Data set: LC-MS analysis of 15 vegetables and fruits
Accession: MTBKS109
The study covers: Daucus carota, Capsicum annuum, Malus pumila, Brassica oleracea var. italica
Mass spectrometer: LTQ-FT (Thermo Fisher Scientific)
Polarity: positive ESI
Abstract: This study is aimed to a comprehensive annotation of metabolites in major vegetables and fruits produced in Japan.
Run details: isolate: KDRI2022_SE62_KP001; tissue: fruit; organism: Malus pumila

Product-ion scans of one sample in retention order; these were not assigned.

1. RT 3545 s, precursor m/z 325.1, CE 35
Strong, > 10 %	268.2,269.2
Weak, ≤ 10 %	212.1,288.8,290.2,307.0

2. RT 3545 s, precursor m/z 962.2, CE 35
Strong, > 10 %	383.6,659.6,820.5,918.9,925.8,943.2

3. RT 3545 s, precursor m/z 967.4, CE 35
Strong, > 10 %	293.3,721.2,883.4,938.0,949.7

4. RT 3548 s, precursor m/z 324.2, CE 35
Strong, > 10 %	268.2
Weak, ≤ 10 %	212.2

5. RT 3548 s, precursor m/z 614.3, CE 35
Strong, > 10 %	176.7,209.0,281.8,296.2,341.3,350.4,370.3,387.2,388.1,435.2,470.2,482.3,495.4,503.3,506.0,515.7,518.1,533.0,541.9,547.6,551.6,569.3,576.8,577.5,578.2,595.8,596.6,597.6

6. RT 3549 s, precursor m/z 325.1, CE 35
Strong, > 10 %	268.2,269.2
Weak, ≤ 10 %	212.0,289.1,307.2

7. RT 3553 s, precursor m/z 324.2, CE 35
Strong, > 10 %	268.1
Weak, ≤ 10 %	212.1

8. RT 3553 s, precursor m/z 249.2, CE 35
Strong, > 10 %	114.8,117.0,173.0,231.0
Weak, ≤ 10 %	100.9,158.9,175.0,189.0,193.0,202.9

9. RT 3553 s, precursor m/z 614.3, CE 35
Strong, > 10 %	177.0,180.0,193.1,240.3,260.3,305.5,316.0,353.4,389.3,399.3,401.6,425.7,429.2,444.4,490.5,509.6,524.0,527.7,554.5,556.5,560.2,568.3,586.5,593.3,595.2,596.3,597.4,604.9

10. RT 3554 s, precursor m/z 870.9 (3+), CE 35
Strong, > 10 %	535.4,565.5,707.5,754.7,781.5,802.3,813.2,817.1,818.9,835.2,835.9,862.2,888.3,974.4,1069.7,1086.0,1086.6,1102.6,1103.6,1205.9,1219.7,1220.3,1242.0,1336.9,1369.8,1904.1
Weak, ≤ 10 %	810.4,819.6

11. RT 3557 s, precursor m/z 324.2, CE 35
Strong, > 10 %	268.1
Weak, ≤ 10 %	212.1

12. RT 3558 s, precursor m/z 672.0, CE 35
Strong, > 10 %	288.3,309.1,345.9,355.4,369.9,379.5,411.4,425.2,437.5,482.9,508.8,523.8,525.8,542.6,548.9,558.3,564.1,567.3,576.1,582.1,611.2,614.9,639.2,640.6,653.4,654.0,655.3,656.7

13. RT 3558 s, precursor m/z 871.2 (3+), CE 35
Strong, > 10 %	411.5,535.3,540.2,653.3,707.0,720.6,724.4,753.6,762.8,764.9,772.3,795.7,800.6,802.6,813.4,818.9,952.6,974.8,1070.0,1085.9,1102.6,1107.7,1205.7,1219.9,1336.5,1369.4,1370.1,1636.3

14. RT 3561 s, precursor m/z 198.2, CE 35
Strong, > 10 %	66.8,68.9,70.9,71.9,78.8,80.9,82.8,84.9,85.9,92.9,95.0,96.9,100.0,106.9,109.0,111.0,114.0,121.0,125.0,128.1,135.0,156.0,163.1,180.0
Weak, ≤ 10 %	96.1,124.0,139.1,156.8

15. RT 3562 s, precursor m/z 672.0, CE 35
Strong, > 10 %	311.2,339.2,367.2,419.6,423.5,429.4,474.8,491.2,537.3,567.4,581.0,594.9,597.5,599.0,609.5,616.3,621.7,625.7,639.4,642.3,653.5,655.4
Weak, ≤ 10 %	329.2,415.0,425.3,513.0,570.5,626.5

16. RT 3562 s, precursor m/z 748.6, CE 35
Strong, > 10 %	586.5,618.4,653.9,657.6,658.4,659.1,693.9,704.3,710.1,712.0,724.5,728.5,729.9,730.6,739.5
Weak, ≤ 10 %	287.2,460.3,646.6,699.9,710.9

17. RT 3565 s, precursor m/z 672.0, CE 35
Strong, > 10 %	284.8,321.3,336.3,368.4,369.5,381.4,399.1,440.3,453.6,509.5,523.4,526.2,542.4,543.3,567.2,580.2,583.2,584.4,604.4,611.5,623.5,626.3,635.4,639.2,640.5,653.5,654.5,663.3

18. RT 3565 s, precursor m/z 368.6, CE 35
Strong, > 10 %	223.1,237.2,261.0,278.0,278.9,280.0,281.3,294.4,309.2,310.3,311.2,322.0,322.9,324.1,327.1,350.3,351.2
Weak, ≤ 10 %	168.9,179.9,207.2,209.0,213.0,251.0,266.2,295.3,298.1,308.3,325.4

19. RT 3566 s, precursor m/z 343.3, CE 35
Strong, > 10 %	325.2
Weak, ≤ 10 %	254.9,269.1,307.2

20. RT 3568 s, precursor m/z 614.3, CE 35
Strong, > 10 %	224.0,305.3,325.2,350.5,357.1,367.3,389.5,393.2,401.5,432.3,443.6,456.1,482.7,484.1,485.1,494.9,505.9,508.2,512.3,532.2,546.5,550.4,565.5,568.2,578.3,589.1,591.0,596.4

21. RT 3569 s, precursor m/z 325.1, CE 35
Strong, > 10 %	268.1,269.2
Weak, ≤ 10 %	212.0,271.0,288.8,307.2

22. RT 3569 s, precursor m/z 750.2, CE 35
Strong, > 10 %	255.1,283.0,351.1,437.4,505.2,529.2,558.1,561.2,569.8,631.5,669.2,671.4,678.9,692.1,699.6,704.1,714.0,726.7,731.5,732.4,741.2
Weak, ≤ 10 %	315.0,358.9,534.3,587.1,645.3,647.2,667.2

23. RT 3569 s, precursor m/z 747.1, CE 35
Strong, > 10 %	216.9,310.3,337.3,343.6,389.3,427.3,446.3,465.3,473.4,531.2,576.5,587.5,612.0,615.2,618.3,633.4,643.9,661.1,672.5,679.1,680.7,698.9,712.7,720.9,728.0,732.2,732.9,740.2

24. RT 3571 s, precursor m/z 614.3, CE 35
Strong, > 10 %	193.2,295.5,344.3,353.0,397.6,399.4,424.0,425.4,454.2,455.4,503.3,512.1,525.3,540.1,556.1,559.9,567.9,578.3,580.0,584.4,586.6,593.9,595.3,596.2,598.1,599.8,606.5
Weak, ≤ 10 %	409.2

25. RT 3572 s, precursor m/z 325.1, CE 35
Strong, > 10 %	268.2,269.3
Weak, ≤ 10 %	212.0,288.9,307.1

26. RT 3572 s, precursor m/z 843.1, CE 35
Strong, > 10 %	358.1,365.4,555.2,615.3,628.6,631.7,661.2,681.6,721.4,735.6,752.7,760.0,761.1,763.1,810.5,815.0,824.4,825.3,842.9
Weak, ≤ 10 %	357.3,546.0,708.3,711.3,815.9

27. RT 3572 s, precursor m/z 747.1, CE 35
Strong, > 10 %	251.4,367.3,389.3,407.4,507.3,559.5,567.1,605.5,630.2,642.2,647.7,651.4,654.3,670.3,700.9,711.2,716.2,724.3,728.1,729.1,729.7
Weak, ≤ 10 %	299.9,330.5,409.2,580.6,583.2,629.4,659.6

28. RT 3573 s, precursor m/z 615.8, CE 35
Strong, > 10 %	308.0,309.3,327.4,329.2,355.4,369.1,381.3,396.9,414.4,420.8,457.1,485.1,486.1,495.5,525.3,527.3,529.1,553.2,555.0,560.7,569.4,579.2,580.7,581.6,596.8,597.9,603.5,606.5

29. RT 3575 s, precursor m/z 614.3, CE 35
Strong, > 10 %	295.0,305.5,306.4,322.1,349.0,369.5,382.5,387.2,408.3,439.3,455.6,482.3,499.6,506.8,508.9,524.1,542.6,549.9,552.8,554.4,555.2,556.2,560.4,566.1,579.4,595.8,596.9,597.7

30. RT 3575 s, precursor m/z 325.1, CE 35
Strong, > 10 %	268.1,269.2
Weak, ≤ 10 %	212.0,288.9,307.2

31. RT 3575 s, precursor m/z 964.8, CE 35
Strong, > 10 %	478.9,606.3,634.4,812.4,850.9,900.3,945.0

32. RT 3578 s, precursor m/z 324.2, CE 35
Strong, > 10 %	268.1
Weak, ≤ 10 %	212.1

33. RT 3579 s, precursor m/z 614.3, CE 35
Strong, > 10 %	221.2,283.3,295.9,305.5,307.3,347.1,366.3,382.1,388.4,412.4,427.4,433.3,433.9,434.6,442.5,471.3,505.8,507.1,510.4,542.5,560.3,566.6,569.3,570.4,578.0,584.8,596.0,596.7

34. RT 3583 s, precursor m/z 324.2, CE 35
Strong, > 10 %	268.1
Weak, ≤ 10 %	212.1

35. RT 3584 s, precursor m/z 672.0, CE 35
Strong, > 10 %	279.1,325.2,345.2,371.3,383.4,406.0,411.2,458.1,459.1,469.4,471.1,476.4,492.0,500.1,516.9,518.1,551.4,566.4,567.1,574.5,597.3,612.1,630.8,653.4,654.8,655.7,662.9,672.0

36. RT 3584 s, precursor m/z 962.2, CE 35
Strong, > 10 %	536.5,543.5,688.5,932.0,941.8,943.4,945.6,947.0

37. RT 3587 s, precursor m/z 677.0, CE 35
Strong, > 10 %	238.9,276.8,311.5,312.4,369.2,371.2,496.5,501.3,545.8,560.8,561.9,589.5,614.4,617.3,623.3,630.6,632.4,634.3,641.7,643.4,644.3,646.7,652.3,658.3,659.2,667.5
Weak, ≤ 10 %	389.4,597.1

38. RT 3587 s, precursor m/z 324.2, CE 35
Strong, > 10 %	268.1
Weak, ≤ 10 %	212.1

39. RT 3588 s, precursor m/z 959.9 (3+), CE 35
Strong, > 10 %	440.2,509.2,535.4,707.3,720.2,762.3,802.5,818.9,888.4,894.0,974.8,1066.7,1069.8,1086.1,1102.4,1219.8,1241.6,1320.2,1337.0,1353.0,1354.6,1367.2,1369.8,1507.4,1508.8,1903.6
Weak, ≤ 10 %	835.3,842.1

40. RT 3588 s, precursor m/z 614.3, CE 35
Strong, > 10 %	308.2,309.3,433.4,484.2,506.2,519.2,524.2,556.3,574.6,596.2,604.9
Weak, ≤ 10 %	285.9,307.4,323.9,340.1,349.5,361.2,398.4,442.4,455.6,456.4,477.6,492.9,498.4,516.2,548.8,568.0,578.4

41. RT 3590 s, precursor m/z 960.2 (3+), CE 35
Strong, > 10 %	685.6,902.4,974.6,1086.0,1102.0,1102.8,1163.4,1219.7,1241.8,1353.0,1637.0
Weak, ≤ 10 %	440.0,535.2,607.5,615.2,749.4,770.3,774.8,819.2,820.6,900.7,1029.7,1084.0,1337.2,1356.9,1369.1,1370.0,1904.1

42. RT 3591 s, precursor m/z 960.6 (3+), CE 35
Strong, > 10 %	440.3,535.2,707.4,802.3,803.0,819.0,835.4,895.9,902.7,974.6,975.5,1069.5,1084.9,1086.0,1102.8,1103.7,1219.6,1241.7,1336.6,1344.6,1352.5,1353.1,1354.0,1369.6,1370.7,1604.1,1636.9
Weak, ≤ 10 %	888.8

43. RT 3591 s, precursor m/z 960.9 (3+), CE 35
Strong, > 10 %	535.4,707.5,802.6,819.0,835.5,896.0,902.7,974.6,975.8,1069.4,1070.9,1086.6,1102.7,1103.6,1219.7,1220.7,1241.8,1337.0,1353.5,1354.1,1355.4,1369.3,1370.0,1370.9,1604.3,1637.0,1637.9,1904.3

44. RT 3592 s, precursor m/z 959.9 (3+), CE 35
Strong, > 10 %	769.2,853.8,913.3,941.3,979.3,1115.4
Weak, ≤ 10 %	959.8

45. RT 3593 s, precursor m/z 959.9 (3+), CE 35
Strong, > 10 %	535.4,589.4,707.5,818.8,888.0,938.5,943.5,974.5,1069.8,1086.0,1102.7,1219.7,1242.0,1248.3,1256.7,1336.6,1353.3,1370.2,1509.1,1523.9,1603.9,1636.9,1658.8,1885.8
Weak, ≤ 10 %	609.7,706.5,936.1,1241.4

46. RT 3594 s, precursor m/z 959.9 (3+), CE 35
Strong, > 10 %	707.4,802.7,819.0,835.6,896.0,902.4,938.9,974.5,1021.6,1086.2,1102.7,1219.5,1220.3,1242.7,1336.7,1353.3,1369.5,1636.7,1637.8
Weak, ≤ 10 %	535.4,803.7,888.6,1069.7,1241.7,1296.7,1370.3,1603.8,1904.0

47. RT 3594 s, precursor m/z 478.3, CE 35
Strong, > 10 %	316.3,460.3
Weak, ≤ 10 %	206.1,224.2,280.3,298.4,358.4,424.4,442.4

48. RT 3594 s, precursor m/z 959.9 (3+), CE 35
Strong, > 10 %	499.2,803.4,895.6,1182.3
Weak, ≤ 10 %	685.4

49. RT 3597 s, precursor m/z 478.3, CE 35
Strong, > 10 %	316.3,460.3
Weak, ≤ 10 %	206.1,224.1,280.2,298.3,358.3,424.5,442.3

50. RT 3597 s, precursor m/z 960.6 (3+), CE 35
Strong, > 10 %	535.4,706.9,802.4,818.8,821.6,835.5,888.5,896.2,902.2,974.6,1069.5,1086.0,1086.7,1102.6,1219.8,1241.2,1241.8,1242.6,1257.5,1345.0,1353.1,1353.9,1369.7,1370.7,1603.8,1636.8,1638.2,1905.1

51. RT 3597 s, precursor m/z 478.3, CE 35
Strong, > 10 %	224.1,316.3,317.3,460.4
Weak, ≤ 10 %	206.1,280.3,281.3,298.3,299.4,340.3,358.3,359.4,442.3,443.4,461.3
